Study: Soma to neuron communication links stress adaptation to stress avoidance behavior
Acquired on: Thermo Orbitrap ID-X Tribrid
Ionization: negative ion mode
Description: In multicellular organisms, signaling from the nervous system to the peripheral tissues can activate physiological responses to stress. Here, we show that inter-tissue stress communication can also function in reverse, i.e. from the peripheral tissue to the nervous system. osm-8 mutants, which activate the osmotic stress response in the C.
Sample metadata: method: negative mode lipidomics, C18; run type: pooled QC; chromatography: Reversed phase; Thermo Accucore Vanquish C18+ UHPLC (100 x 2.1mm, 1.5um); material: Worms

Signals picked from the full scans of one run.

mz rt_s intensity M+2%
466.1929 349 5.2e4 -
455.2648 349 5.0e4 -
425.2904 349 4.9e4 -
497.3481 349 4.8e4 -
367.2487 349 4.7e4 -
369.2280 349 4.6e4 -
283.2775 349 4.6e4 -
509.1702 351 1.9e5 -
569.1915 351 1.6e5 -
758.4971 351 1.5e5 -
413.3270 351 1.1e5 -
882.5268 351 9.1e4 -
810.4919 351 7.4e4 -
529.3015 351 5.8e4 -
431.2647 351 5.6e4 -
477.3067 351 5.3e4 -
539.4678 351 5.2e4 -
305.0230 351 5.1e4 -
469.3530 351 5.0e4 -
371.1342 351 4.6e4 -
541.4472 352 1.4e5 -
274.1012 352 4.9e4 -
789.4701 355 1.2e5 -
862.5770 355 6.0e4 -
459.3260 355 5.7e4 -
416.2368 355 4.7e4 -
856.5694 357 6.0e4 -
920.5645 357 4.3e4 -
874.5803 358 3.2e5 13
748.5183 358 2.2e5 -
952.5301 358 8.4e4 -
835.4524 358 5.6e4 -
904.5696 358 5.0e4 -
573.2914 358 4.7e4 -
429.3945 360 1.2e5 -
605.3178 360 6.1e4 -
545.2965 360 4.7e4 -
427.2145 361 2.4e5 -
727.5183 361 2.0e5 -
487.4364 361 9.2e4 -
281.1031 361 4.8e4 -
479.2235 363 2.6e5 28
506.2428 363 2.1e5 -
887.5013 363 2.1e5 -
557.2401 363 1.0e5 -
858.5832 363 7.3e4 -
300.1531 363 6.4e4 -
455.2284 363 5.8e4 -
482.2234 363 5.7e4 -
411.3114 363 5.0e4 -
774.5281 363 5.0e4 -
409.2075 363 4.8e4 -
258.1062 363 4.8e4 -
603.3022 363 4.8e4 -
340.2935 363 4.7e4 -
561.2551 363 4.5e4 -
359.1522 364 2.1e5 -
465.4310 364 2.0e5 -
443.2273 364 1.4e5 -
565.2847 364 1.2e5 -
589.3051 364 8.3e4 -
515.2494 364 5.5e4 -
575.3437 364 4.3e4 -
940.5305 366 3.1e5 -
782.4967 366 1.7e5 -
533.2602 366 9.5e4 -
1022.5336 366 5.8e4 -
529.2647 366 5.7e4 -
370.3040 366 5.3e4 -
445.2804 366 5.0e4 -
882.5494 367 1.4e5 -
815.4864 367 1.2e5 -
495.4414 367 8.3e4 -
383.3162 367 4.9e4 -
778.5019 367 4.5e4 -
393.1763 367 4.5e4 -
376.2054 367 4.4e4 -
856.5694 369 1.1e5 -
896.5644 369 9.1e4 -
503.2134 369 6.7e4 -
454.3532 370 1.1e5 -
746.4973 370 1.1e5 -
818.5544 370 6.0e4 -
334.1587 370 5.7e4 -
543.2807 370 4.9e4 -
808.5122 372 2.3e5 -
427.3425 372 2.1e5 -
459.1866 372 4.5e4 -
463.3458 373 3.0e5 -
379.1969 373 1.6e5 -
319.1397 373 1.3e5 -
385.1863 373 1.3e5 -
283.2874 373 1.3e5 -
451.2180 373 8.8e4 -
876.5948 373 8.7e4 -
441.2522 373 8.2e4 -
315.2173 373 8.2e4 -
388.2053 373 5.7e4 -
549.2548 373 5.6e4 -
587.3065 373 4.8e4 -
563.3069 373 4.7e4 -
289.9980 373 4.5e4 -
447.2697 375 4.0e5 -
580.3388 375 3.8e5 -
772.5122 375 2.7e5 -
383.1891 375 2.7e5 -
317.1240 375 2.2e5 -
671.5205 375 1.9e5 -
512.2444 375 1.5e5 -
261.0979 375 1.5e5 -
343.1394 375 1.4e5 -
460.1446 375 1.4e5 -
343.2123 375 1.3e5 -
880.5699 375 1.3e5 -
355.1758 375 1.1e5 -
368.2413 375 1.0e5 -
339.1445 375 9.3e4 -
272.1221 375 8.9e4 -
684.4751 375 8.9e4 -
385.1500 375 8.6e4 -
330.1638 375 8.3e4 -
447.2596 375 7.7e4 -
437.2028 375 7.7e4 -
288.2923 375 6.8e4 -
289.0928 375 6.7e4 -
756.5173 375 6.4e4 -
453.3584 375 6.4e4 -
469.2074 375 6.1e4 -
351.2516 375 5.9e4 -
436.1821 375 5.7e4 -
509.2600 375 5.7e4 -
389.2540 375 5.5e4 -
591.3382 375 5.4e4 -
327.1083 375 4.5e4 -
523.2559 375 4.5e4 -
625.5770 377 3.3e5 -
283.2452 377 2.6e5 -
459.2240 377 2.4e5 -
379.2518 377 2.0e5 -
283.2407 377 1.8e5 -
429.2126 377 1.8e5 -
429.2489 377 1.4e5 -
261.1341 377 1.3e5 -
271.0824 377 1.1e5 -
459.1431 377 1.1e5 -
349.1501 377 1.0e5 -
421.2075 377 1.0e5 -
547.3121 377 9.2e4 -
419.2648 377 8.9e4 -
353.1966 377 8.7e4 -
403.1604 377 8.4e4 -
481.2289 377 8.3e4 -
866.5543 377 8.2e4 -
452.1769 377 8.1e4 -
790.5229 377 7.2e4 -
510.2187 377 6.8e4 -
461.3117 377 6.8e4 -
376.1690 377 6.4e4 -
297.0967 377 6.2e4 -
393.2126 377 6.0e4 -
747.5021 377 5.8e4 -
321.1553 378 1.4e5 -
460.2239 378 1.3e5 -
373.1500 378 1.3e5 -
391.2823 378 1.1e5 -
387.2384 378 9.7e4 -
333.1917 378 9.5e4 -
391.1605 378 8.0e4 -
448.2265 378 4.3e4 -
910.5805 380 1.8e5 -
846.5276 381 3.7e5 19
411.3476 381 3.4e5 -
856.5695 381 4.6e4 -
729.4492 383 1.9e5 -
763.5368 383 5.2e4 -
796.5125 384 2.3e5 15
369.3370 384 2.2e5 -
799.4546 386 1.3e5 -
886.5796 386 5.6e4 -
900.5957 386 5.4e4 -
917.5342 386 5.1e4 -
756.4607 387 3.2e5 -
754.5017 387 6.2e4 -
536.3718 389 3.0e5 -
491.3713 389 8.8e4 -
353.2692 390 9.6e4 -
555.4626 390 7.2e4 -
397.2591 390 5.6e4 -
399.3111 390 5.3e4 -
897.5675 390 4.9e4 -
302.1324 390 4.8e4 -
455.3738 390 4.7e4 -
507.2807 390 4.5e4 -
314.0097 390 4.4e4 -
966.5459 392 3.3e5 -
411.3839 392 3.2e5 -
441.2853 392 6.5e4 -
561.3277 392 6.1e4 -
559.3120 392 6.0e4 -
273.9784 392 5.7e4 -
535.4727 392 4.9e4 -
254.2204 392 4.7e4 -
270.2153 392 4.4e4 -
460.2629 392 4.2e4 -
872.5430 393 2.3e5 -
325.3109 393 1.7e5 -
531.2807 393 1.0e5 -
401.2539 393 9.8e4 -
411.3110 393 7.2e4 -
513.3427 393 5.0e4 -
281.1756 393 4.8e4 -
485.3114 393 4.7e4 -
525.4156 393 4.5e4 -
513.3063 393 4.4e4 -
755.4645 395 3.5e5 -
870.5275 395 3.1e5 -
896.5641 395 1.1e5 -
453.3580 395 6.3e4 -
459.2960 395 6.2e4 -
405.2489 395 5.7e4 -
483.3322 395 5.6e4 -
529.3014 395 5.6e4 -
483.3687 395 5.1e4 -
551.3068 395 4.9e4 -
471.3323 395 4.7e4 -
587.3069 395 4.6e4 -
309.2796 396 3.3e5 -
587.4887 396 2.9e5 -
439.3788 396 5.9e4 -
455.3374 396 5.3e4 -
421.2438 396 5.2e4 -
331.2124 396 4.6e4 -
499.3636 396 4.4e4 -
467.3373 396 4.3e4 -
501.3064 398 9.6e4 -
473.2744 398 9.2e4 -
369.2279 398 6.5e4 -
577.3225 398 5.6e4 -
476.2576 398 4.5e4 -
429.3216 398 4.2e4 -
967.5490 399 2.3e5 -
311.2953 399 1.3e5 -
791.4856 399 9.8e4 -
774.5285 399 9.6e4 -
860.4995 399 5.9e4 -
357.2642 399 4.8e4 -
362.1897 399 4.3e4 -
620.4138 401 1.7e5 -
887.5185 401 9.0e4 -
270.2517 401 4.5e4 -
383.3161 402 5.8e4 -
1048.5490 402 5.1e4 -
564.4263 404 4.8e4 -
844.5694 406 1.2e5 -
754.3392 406 4.7e4 -
878.5530 406 4.7e4 -
845.5054 407 1.2e5 -
880.5696 407 8.8e4 -
784.5123 409 2.1e5 -
772.5123 409 1.2e5 -
437.2388 410 5.5e4 -
593.2814 410 4.9e4 -
810.5064 412 3.8e5 16
888.5955 412 1.2e5 -
794.4968 412 9.2e4 -
705.4492 412 8.0e4 -
379.2825 412 6.8e4 -
836.4992 412 4.4e4 -
565.2862 412 4.2e4 -
755.4647 413 2.9e5 -
445.3530 413 2.5e5 -
313.0782 413 9.1e4 -
954.5462 413 7.1e4 -
858.5852 413 5.2e4 -
453.2336 413 4.4e4 -
818.5005 415 5.9e4 -
812.5350 416 5.4e4 -
270.2518 416 5.0e4 -
563.2350 418 3.8e5 -
776.5448 418 8.3e4 -
587.4890 418 8.1e4 -
760.5489 418 7.3e4 -
1024.5492 418 6.8e4 -
481.2287 418 4.5e4 -
942.5460 419 3.7e5 19
577.2861 419 5.1e4 -
489.2698 421 1.5e5 -
775.4552 421 1.5e5 -
645.2950 421 1.0e5 -
517.2288 421 8.2e4 -
545.2599 421 6.5e4 -
371.1342 421 4.9e4 -
281.1029 421 4.6e4 -
435.1867 421 4.5e4 -
457.3166 421 4.4e4 -
339.3264 422 1.4e5 -
583.1889 422 1.0e5 -
817.5014 422 7.2e4 -
434.2108 422 5.9e4 -
409.3318 422 5.5e4 -
372.1740 422 4.4e4 -
796.5128 424 1.5e5 -
846.5280 424 1.2e5 -
863.5188 424 1.2e5 -
860.4883 424 6.6e4 -
447.1867 424 5.7e4 -
499.2908 424 5.3e4 -
257.2395 424 5.2e4 -
551.2706 424 4.4e4 -
477.3065 424 4.3e4 -
469.3167 424 4.2e4 -
760.5125 425 1.7e5 -
515.3221 427 5.7e4 -
515.4313 427 5.6e4 -
301.0927 427 4.7e4 -
756.5170 428 1.1e5 -
379.2826 428 9.4e4 -
778.5016 428 7.9e4 -
491.2129 428 5.1e4 -
415.3425 430 1.6e5 -
323.2953 430 8.3e4 -
930.5461 430 7.8e4 -
507.2443 430 5.5e4 -
618.4768 431 3.0e5 -
507.3663 433 2.8e5 -
503.2133 433 1.2e5 -
397.3319 433 1.0e5 -
395.1918 433 5.2e4 -
423.3839 434 1.8e5 -
693.4493 434 1.8e5 -
409.2955 434 4.6e4 -
446.2473 434 4.5e4 -
446.2108 434 4.4e4 -
872.5435 436 1.4e5 -
858.5849 436 1.1e5 -
889.5337 436 9.9e4 -
605.3175 436 6.3e4 -
469.2438 436 5.7e4 -
344.1792 436 5.3e4 -
559.3484 436 4.3e4 -
402.2211 436 4.3e4 -
968.5618 437 3.1e5 22
779.4854 437 1.3e5 -
368.3166 437 1.3e5 -
321.1917 437 4.8e4 -
459.1867 437 4.7e4 -
786.5068 439 1.8e5 -
862.5154 439 6.3e4 -
302.1689 439 5.1e4 -
601.5047 441 7.8e4 -
855.5015 442 2.4e5 -
414.3583 442 1.2e5 -
373.2591 442 5.0e4 -
457.4258 444 2.0e5 -
801.4701 444 1.1e5 -
963.5194 445 1.2e5 -
583.4575 445 6.1e4 -
314.0097 445 6.0e4 -
415.3061 445 5.2e4 -
813.5028 445 4.8e4 -
371.1342 445 4.3e4 -
892.5305 447 1.7e5 -
748.5123 447 4.9e4 -
758.5331 448 1.3e5 -
760.5124 448 1.0e5 -
499.2543 448 6.2e4 -
389.1448 450 5.0e4 -
551.3068 450 4.3e4 -
448.2265 451 4.4e4 -
720.4599 453 1.9e5 -
864.5655 453 1.6e5 -
918.5463 453 1.4e5 -
416.2002 453 4.7e4 -
371.2071 454 1.3e5 -
601.5047 454 1.1e5 -
757.4804 456 2.9e5 -
259.1548 456 2.2e5 -
812.5221 456 1.5e5 -
411.2383 456 4.4e4 -
411.3112 457 7.7e4 -
457.4259 457 7.6e4 -
645.2949 457 6.4e4 -
513.2700 457 5.4e4 -
910.5802 457 5.0e4 -
543.2806 457 4.9e4 -
405.2489 457 4.8e4 -
968.5618 459 2.7e5 17
461.2751 459 1.2e5 -
872.5437 459 1.1e5 -
441.2125 459 6.7e4 -
427.2697 459 6.2e4 -
573.3276 459 5.3e4 -
520.2841 459 4.8e4 -
485.3479 459 4.7e4 -
358.1948 460 6.5e4 -
889.5341 460 6.5e4 -
455.3010 460 5.0e4 -
499.3273 460 4.5e4 -
253.1443 462 1.7e5 -
399.2020 462 1.3e5 -
